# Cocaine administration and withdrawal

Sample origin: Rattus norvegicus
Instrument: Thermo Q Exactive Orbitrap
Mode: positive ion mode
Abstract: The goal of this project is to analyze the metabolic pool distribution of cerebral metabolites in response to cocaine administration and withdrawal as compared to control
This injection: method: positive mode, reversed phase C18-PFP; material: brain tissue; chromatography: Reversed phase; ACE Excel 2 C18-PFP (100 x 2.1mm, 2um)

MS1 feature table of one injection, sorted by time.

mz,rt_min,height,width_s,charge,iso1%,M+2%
676.8,2.80,2.4e4,3,-,-,-
426.3,2.80,2.4e4,5,-,-,-
402.3,2.80,2.3e4,2,-,-,-
499.4,2.81,3.7e4,2,-,-,-
148.3,2.81,3.5e4,7,-,-,-
509.3,2.81,3.4e4,5,-,-,-
494.8,2.81,3.3e4,2,-,-,-
574.7,2.81,3.0e4,4,-,-,-
768.2,2.81,2.5e4,2,-,-,-
440.4,2.81,2.5e4,3,-,-,-
668.9,2.81,2.4e4,5,-,-,-
606.0,2.81,3.3e4,3,1,41,-
727.0,2.81,3.0e4,4,-,-,-
315.3,2.81,3.0e4,2,-,-,-
733.4,2.81,2.7e4,4,-,-,-
680.8,2.81,2.5e4,3,-,-,-
689.1,2.81,2.4e4,3,-,-,-
462.2,2.81,2.4e4,2,-,-,-
950.1,2.81,2.3e4,3,-,-,-
746.6,2.81,2.3e4,4,1,60,-
846.6,2.81,2.2e4,3,-,-,-
809.3,2.82,6.9e4,3,-,-,-
276.1,2.82,4.3e4,3,-,-,-
605.2,2.82,4.0e4,4,-,-,-
244.1,2.82,3.6e4,2,-,-,-
570.1,2.82,2.8e4,1,-,-,-
682.1,2.82,2.4e4,5,-,-,-
271.1,2.83,7.5e4,3,-,-,-
709.5,2.83,6.1e4,5,1,33,-
486.0,2.83,4.9e4,3,-,-,-
702.0,2.83,4.1e4,6,-,-,-
333.2,2.83,3.7e4,3,-,-,-
622.1,2.83,3.5e4,3,-,-,-
969.5,2.83,3.3e4,4,-,-,-
774.5,2.83,2.8e4,2,-,-,-
651.2,2.83,2.8e4,5,-,-,-
873.6,2.83,2.5e4,3,-,-,-
272.1,2.83,2.5e4,3,-,-,-
852.5,2.83,2.4e4,3,1,84,-
752.0,2.83,8.9e4,4,-,-,-
475.8,2.83,6.7e4,3,1,46,24
646.1,2.83,4.1e4,3,-,-,-
660.9,2.83,3.4e4,3,-,-,-
484.6,2.83,3.0e4,2,-,-,-
775.2,2.83,2.9e4,4,-,-,-
267.2,2.83,2.3e4,3,-,-,-
399.2,2.84,6.7e4,2,-,-,-
526.8,2.84,4.4e4,4,-,-,-
538.3,2.84,4.2e4,8,-,-,-
770.8,2.84,3.4e4,2,-,-,-
769.8,2.84,3.3e4,3,-,-,-
717.8,2.84,3.1e4,5,-,-,-
462.1,2.84,3.0e4,3,-,-,-
750.9,2.84,2.8e4,8,-,-,-
646.2,2.84,2.5e4,3,-,-,-
751.5,2.84,2.4e4,3,-,-,-
594.9,2.85,5.4e4,3,1,49,-
278.2,2.85,3.6e4,3,-,-,-
83.0,2.85,2.9e4,19,-,-,-
461.1,2.85,2.8e4,2,-,-,-
593.3,2.85,2.3e4,5,-,-,-
971.2,2.85,2.2e4,2,-,-,-
546.9,2.85,5.9e4,4,-,-,-
605.6,2.85,4.7e4,7,1,47,-
760.3,2.85,4.5e4,3,-,-,-
235.3,2.85,4.1e4,2,-,-,-
456.8,2.85,4.1e4,2,-,-,-
472.1,2.85,3.0e4,2,-,-,-
602.7,2.85,2.7e4,5,-,-,-
890.1,2.85,2.4e4,4,-,-,-
401.4,2.85,2.3e4,4,-,-,-
728.5,2.85,2.2e4,6,-,-,-
357.1,2.85,2.2e4,3,-,-,-
445.2,2.86,7.1e4,3,1,36,-
314.2,2.86,5.8e4,2,-,-,-
401.8,2.86,4.4e4,4,1,27,-
602.0,2.86,4.0e4,3,1,42,-
508.1,2.86,3.3e4,3,-,-,-
241.2,2.86,3.2e4,2,-,-,-
437.9,2.86,2.3e4,5,-,-,-
628.1,2.87,7.3e4,2,1,48,-
970.5,2.87,5.2e4,2,-,-,-
700.3,2.87,3.9e4,2,1,46,-
999.6,2.87,3.7e4,2,-,-,-
781.2,2.87,3.6e4,2,-,-,-
534.7,2.87,3.6e4,2,-,-,-
789.2,2.87,3.3e4,4,1,50,-
541.0,2.87,3.2e4,3,-,-,-
669.3,2.87,2.9e4,3,-,-,-
670.1,2.87,2.3e4,4,-,-,-
592.2,2.88,7.2e4,5,-,-,-
969.7,2.88,4.9e4,1,-,-,-
624.3,2.88,4.6e4,3,-,-,-
983.7,2.88,3.6e4,2,-,-,-
418.2,2.88,3.3e4,2,1,30,-
778.0,2.88,3.3e4,4,-,-,-
760.8,2.88,3.1e4,4,-,-,-
712.7,2.88,2.7e4,2,-,-,-
529.1,2.88,2.4e4,4,-,-,-
624.9,2.88,2.3e4,5,1,55,-
